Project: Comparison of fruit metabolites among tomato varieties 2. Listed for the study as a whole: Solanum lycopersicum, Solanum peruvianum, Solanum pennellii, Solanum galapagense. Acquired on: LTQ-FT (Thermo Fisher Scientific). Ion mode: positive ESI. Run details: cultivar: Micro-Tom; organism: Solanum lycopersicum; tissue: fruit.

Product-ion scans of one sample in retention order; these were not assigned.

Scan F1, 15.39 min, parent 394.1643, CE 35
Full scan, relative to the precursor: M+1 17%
{265.1231,100 / 248.0975,33 / 319.1701,10 / 162.0628,9 / 247.2256,5 / 230.0354,5}

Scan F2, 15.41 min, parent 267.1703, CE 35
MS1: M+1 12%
{250.1364,100}

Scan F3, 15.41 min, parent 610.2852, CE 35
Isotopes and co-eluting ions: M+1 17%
{398.2103,100 / 449.1913,83 / 448.2056,48 / 397.2150,40 / 578.2497,31 / 195.0878,15 / 366.3742,12 / 369.2888,11 / 437.2408,11 / 196.0844,7 / 436.1649,6 / 368.2136,6 / 236.1697,5 / 593.2539,5}

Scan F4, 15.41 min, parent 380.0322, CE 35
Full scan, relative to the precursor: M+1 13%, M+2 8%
{311.9494,100}

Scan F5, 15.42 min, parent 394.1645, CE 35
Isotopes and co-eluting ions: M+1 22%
{265.0746,100 / 248.0558,38 / 319.2378,10 / 162.0965,7 / 230.1288,6 / 376.1897,4}

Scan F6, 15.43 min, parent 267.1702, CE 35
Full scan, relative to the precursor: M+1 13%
{250.1612,100}

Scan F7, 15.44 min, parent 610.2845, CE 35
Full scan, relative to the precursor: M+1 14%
{449.2374,100 / 398.2588,88 / 397.2289,42 / 448.2611,35 / 578.2528,35 / 437.2768,12 / 366.2773,12 / 195.0860,12 / 369.3143,8 / 365.2225,7 / 196.1940,7 / 236.1835,6 / 436.2312,5 / 237.1708,4}

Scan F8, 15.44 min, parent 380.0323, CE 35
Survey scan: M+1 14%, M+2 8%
{311.9332,100}

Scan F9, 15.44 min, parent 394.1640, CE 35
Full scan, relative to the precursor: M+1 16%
{265.0597,100 / 248.1366,38 / 319.1552,11 / 230.0466,6 / 162.0768,6}

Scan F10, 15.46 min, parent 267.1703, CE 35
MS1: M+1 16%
{250.0839,100}

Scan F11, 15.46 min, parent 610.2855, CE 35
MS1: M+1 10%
{449.2176,100 / 398.2487,94 / 448.2509,45 / 397.2551,44 / 578.2430,35 / 437.1519,14 / 195.1324,14 / 366.2180,13 / 369.2305,8 / 368.2316,7 / 436.1751,7 / 236.2275,6 / 365.2445,5 / 592.2072,5 / 196.0813,5}

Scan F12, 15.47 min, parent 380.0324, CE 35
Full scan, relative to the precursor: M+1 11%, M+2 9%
{311.9673,100}

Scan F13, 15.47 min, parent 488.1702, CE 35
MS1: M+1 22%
{308.0993,100 / 179.0528,7 / 181.1838,5}

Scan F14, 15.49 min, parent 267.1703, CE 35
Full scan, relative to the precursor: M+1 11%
{250.1303,100}

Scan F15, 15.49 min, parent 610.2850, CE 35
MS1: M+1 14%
{398.2537,100 / 449.2232,84 / 448.1866,41 / 397.2568,40 / 578.3179,33 / 195.1256,13 / 366.1867,12 / 437.2801,12 / 369.1760,9 / 365.2927,6 / 436.3039,5 / 196.1658,5 / 368.1481,5 / 236.2789,5 / 237.2440,4}

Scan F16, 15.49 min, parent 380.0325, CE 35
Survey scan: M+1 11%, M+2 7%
{311.9075,100}

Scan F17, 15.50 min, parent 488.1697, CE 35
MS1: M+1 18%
{308.1080,100 / 179.1588,8 / 181.1158,5}

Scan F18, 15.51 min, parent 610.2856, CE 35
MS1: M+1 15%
{398.2719,100 / 449.2135,96 / 448.2238,47 / 397.2665,42 / 578.3106,34 / 437.2147,16 / 195.0714,13 / 366.2030,11 / 369.2572,11 / 365.2087,8 / 236.2381,7 / 436.2306,7 / 196.1884,5 / 368.1479,4}

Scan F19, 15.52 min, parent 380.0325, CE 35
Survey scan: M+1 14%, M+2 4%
{311.9533,100}

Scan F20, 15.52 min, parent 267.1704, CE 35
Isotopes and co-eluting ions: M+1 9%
{250.1614,100}

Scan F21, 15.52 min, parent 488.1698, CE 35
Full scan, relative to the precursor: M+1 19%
{308.0503,100 / 179.0705,7 / 181.1040,5}

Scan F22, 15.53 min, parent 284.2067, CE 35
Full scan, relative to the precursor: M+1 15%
{239.1023,100}

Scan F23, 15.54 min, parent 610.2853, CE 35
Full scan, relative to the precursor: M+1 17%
{398.2763,100 / 449.2517,95 / 397.2532,44 / 448.2452,44 / 578.2697,38 / 437.1854,16 / 195.1601,16 / 369.2597,13 / 366.3005,10 / 365.2096,6 / 236.2435,6 / 436.1874,5 / 196.1353,5 / 368.2075,4}

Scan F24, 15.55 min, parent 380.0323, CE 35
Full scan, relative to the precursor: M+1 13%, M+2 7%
{311.9319,100}

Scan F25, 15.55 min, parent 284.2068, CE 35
{239.0795,100}

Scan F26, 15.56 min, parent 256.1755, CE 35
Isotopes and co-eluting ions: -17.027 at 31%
{239.2138,100 / 238.2261,54 / 215.1819,18 / 247.2077,15 / 210.2413,14 / 214.1043,7 / 185.1694,6 / 233.2477,6 / 195.2137,6 / 88.1204,6 / 138.1693,5 / 186.1433,5 / 228.0723,5 / 166.9030,4 / 221.2426,4}

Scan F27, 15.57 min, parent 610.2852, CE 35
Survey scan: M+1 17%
{398.2686,100 / 449.2297,91 / 397.2313,50 / 448.2236,49 / 578.3785,35 / 437.2747,12 / 195.0230,12 / 366.2492,12 / 369.2457,10 / 436.2172,8 / 368.1950,7 / 196.1396,7 / 236.2513,7 / 365.2609,7 / 592.3020,4}

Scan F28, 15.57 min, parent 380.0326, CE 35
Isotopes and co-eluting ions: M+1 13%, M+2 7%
{311.9118,100}

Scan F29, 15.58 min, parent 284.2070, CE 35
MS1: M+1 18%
{239.1236,100}

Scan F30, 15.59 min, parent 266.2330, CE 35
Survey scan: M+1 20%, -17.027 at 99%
{247.9918,100 / 237.9756,50 / 201.9613,28 / 230.0107,24 / 258.0001,21 / 220.0899,12 / 195.1783,8 / 166.1413,6 / 122.1517,6 / 167.0346,5 / 222.1823,5}

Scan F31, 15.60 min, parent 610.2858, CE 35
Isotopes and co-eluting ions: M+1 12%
{398.2418,100 / 449.1936,99 / 397.2522,52 / 448.1447,46 / 578.2052,43 / 195.1000,16 / 437.1338,14 / 366.2330,13 / 369.1924,11 / 365.3026,7 / 196.0792,7 / 236.1947,7 / 368.2767,6 / 436.1188,5 / 592.1802,4}

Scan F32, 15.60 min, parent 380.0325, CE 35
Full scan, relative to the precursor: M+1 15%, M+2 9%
{311.9339,100}

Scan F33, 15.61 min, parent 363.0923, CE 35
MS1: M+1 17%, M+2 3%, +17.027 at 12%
{326.9742,100 / 115.1497,87 / 230.9532,76 / 344.9268,29 / 213.1128,22 / 127.1075,17 / 248.9667,7 / 109.0951,6}

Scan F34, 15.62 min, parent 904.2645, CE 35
{741.9832,100 / 308.1870,50 / 612.9875,8 / 273.1307,8 / 580.1315,8 / 470.1981,7 / 435.0627,5}

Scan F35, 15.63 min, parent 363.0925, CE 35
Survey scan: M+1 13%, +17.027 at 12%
{326.9771,100 / 115.0477,85 / 230.9878,80 / 344.9033,27 / 213.0260,19 / 127.0182,16 / 109.0094,8 / 248.9350,6}

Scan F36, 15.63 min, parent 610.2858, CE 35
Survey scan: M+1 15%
{398.3145,100 / 449.1989,96 / 397.2715,53 / 448.1568,45 / 578.2890,33 / 195.0776,15 / 366.3376,14 / 437.1124,13 / 365.2552,9 / 369.2877,9 / 368.2374,7 / 436.0856,7 / 236.2252,7 / 196.0685,6 / 592.1761,5 / 593.2635,4 / 237.2214,4}

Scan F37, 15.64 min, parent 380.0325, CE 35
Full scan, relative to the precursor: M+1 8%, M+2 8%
{311.9865,100}

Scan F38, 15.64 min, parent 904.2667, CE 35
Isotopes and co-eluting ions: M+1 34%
{742.0410,100 / 308.0945,51 / 612.9643,9 / 580.1054,8 / 273.0983,8 / 470.0891,7}

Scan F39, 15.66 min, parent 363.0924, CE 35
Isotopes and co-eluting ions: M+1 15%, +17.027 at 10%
{326.9993,100 / 115.1572,84 / 230.9801,79 / 344.9265,29 / 127.0295,19 / 213.1055,18 / 249.0132,7 / 109.0933,6}

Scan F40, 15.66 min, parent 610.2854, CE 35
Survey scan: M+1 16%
{398.2618,100 / 449.2429,98 / 448.1940,49 / 397.2410,46 / 578.2612,35 / 195.1410,14 / 366.2374,13 / 437.1921,12 / 369.1770,11 / 196.1846,7 / 236.1859,6 / 436.2039,6 / 365.3148,6 / 237.1630,5 / 368.1619,5 / 592.3585,4}

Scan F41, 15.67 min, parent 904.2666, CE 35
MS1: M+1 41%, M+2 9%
{741.9843,100 / 308.1688,45 / 579.9553,7 / 470.1684,6 / 273.2040,6 / 612.9768,6 / 434.9771,5}

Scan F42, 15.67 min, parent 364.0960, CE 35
{328.0258,100 / 115.0069,60 / 232.0516,53 / 346.0316,48 / 116.0691,47 / 230.9534,30 / 127.0528,16 / 214.1654,13 / 128.1418,11 / 213.1076,7 / 249.9643,7 / 109.1055,5 / 146.0851,5 / 346.7416,5}

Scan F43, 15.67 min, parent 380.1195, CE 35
{311.9219,100}

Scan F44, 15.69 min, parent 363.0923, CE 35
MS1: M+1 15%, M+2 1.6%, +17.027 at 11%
{327.0130,100 / 115.1190,87 / 230.9522,80 / 344.9849,30 / 127.0605,18 / 213.1309,16 / 248.9476,7 / 109.1135,6}

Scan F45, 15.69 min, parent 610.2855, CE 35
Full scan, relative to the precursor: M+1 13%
{449.2992,100 / 398.2458,99 / 448.2357,56 / 397.2103,52 / 578.2119,35 / 437.2002,16 / 195.0807,14 / 366.2607,13 / 369.2734,9 / 196.1122,7 / 368.3808,7 / 236.1347,6 / 365.2561,6 / 436.0546,5}

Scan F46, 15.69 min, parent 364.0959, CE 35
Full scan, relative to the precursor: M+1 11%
{328.1056,100 / 232.0269,51 / 115.1444,50 / 116.1375,33 / 345.9331,33 / 230.9590,22 / 214.1024,10 / 146.1499,9 / 127.0822,8 / 346.7558,7 / 332.6912,6 / 182.1412,5 / 247.1179,5 / 128.0124,5 / 212.9209,5}

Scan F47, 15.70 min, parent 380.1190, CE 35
{311.9741,100}

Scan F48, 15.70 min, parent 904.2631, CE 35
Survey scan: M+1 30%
{742.0735,100 / 308.1748,48 / 470.1400,7 / 612.9950,7 / 273.0692,7 / 580.0156,6 / 435.0547,6}

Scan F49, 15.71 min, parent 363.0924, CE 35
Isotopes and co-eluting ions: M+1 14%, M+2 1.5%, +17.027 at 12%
{327.0290,100 / 115.1491,88 / 230.9273,78 / 344.8668,26 / 212.9812,18 / 127.1078,17 / 248.9895,6 / 109.1395,6}

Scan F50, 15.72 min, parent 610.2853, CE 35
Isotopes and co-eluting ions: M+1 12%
{449.1951,100 / 398.2852,99 / 448.2602,47 / 397.2815,42 / 578.1777,33 / 195.0559,14 / 437.1974,12 / 366.3187,11 / 369.2458,8 / 236.2447,8 / 436.1371,7 / 365.2519,6 / 196.1143,5}

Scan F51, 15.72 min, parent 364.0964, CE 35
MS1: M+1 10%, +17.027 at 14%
{328.0641,100 / 345.9414,53 / 115.0610,52 / 232.0114,42 / 231.0197,30 / 116.0615,25 / 146.1857,10 / 214.1230,8 / 182.1430,7 / 128.0108,6 / 127.0007,6 / 186.2061,6 / 249.9348,5 / 247.1693,5}

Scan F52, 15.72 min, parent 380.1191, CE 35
{311.9346,100}

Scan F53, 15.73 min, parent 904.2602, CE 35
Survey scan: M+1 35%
{741.9905,100 / 308.1494,47 / 273.0823,10 / 579.9084,9 / 612.9744,7 / 470.1716,7 / 775.0024,6 / 435.0682,5}

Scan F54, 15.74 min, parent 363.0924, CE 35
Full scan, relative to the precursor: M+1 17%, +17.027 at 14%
{327.0401,100 / 115.0467,80 / 230.9871,71 / 344.9761,26 / 212.9960,19 / 127.1128,16 / 248.9778,9 / 108.9733,5}

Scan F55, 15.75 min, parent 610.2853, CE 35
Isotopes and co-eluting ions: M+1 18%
{449.2432,100 / 398.2503,96 / 397.2636,43 / 448.2242,39 / 578.2010,35 / 195.0479,13 / 366.2922,13 / 437.2569,11 / 369.2828,8 / 365.2329,7 / 236.1953,6 / 196.1817,6 / 436.2225,5}

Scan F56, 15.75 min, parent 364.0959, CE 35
{328.1409,100 / 115.0686,54 / 346.0137,45 / 231.9952,44 / 116.0558,34 / 346.8080,26 / 230.9022,21 / 182.0083,14 / 146.1421,12 / 247.1512,10 / 186.2189,9 / 214.1398,9 / 127.1087,5 / 332.8152,5 / 120.0837,5 / 319.3413,5 / 320.2114,4 / 302.1747,4}

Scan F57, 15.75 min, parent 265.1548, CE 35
{248.1550,100 / 177.0844,82 / 206.1045,22 / 114.0684,14 / 115.0677,10 / 152.1100,8}

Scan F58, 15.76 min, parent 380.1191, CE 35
{311.9507,100}

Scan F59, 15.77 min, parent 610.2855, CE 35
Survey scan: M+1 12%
{398.2305,100 / 449.1641,97 / 448.1867,46 / 397.2430,43 / 578.2614,43 / 437.1756,14 / 195.0949,13 / 366.3480,11 / 236.1483,9 / 369.1375,9 / 368.2552,7 / 436.1138,6 / 365.3216,6 / 196.1584,5 / 435.1573,5 / 237.2309,4 / 593.3805,4}

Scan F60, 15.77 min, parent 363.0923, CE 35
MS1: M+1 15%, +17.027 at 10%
{327.0570,100 / 115.0708,95 / 231.0665,75 / 345.0389,25 / 212.9640,18 / 127.0930,16 / 248.9628,8 / 109.1391,5}
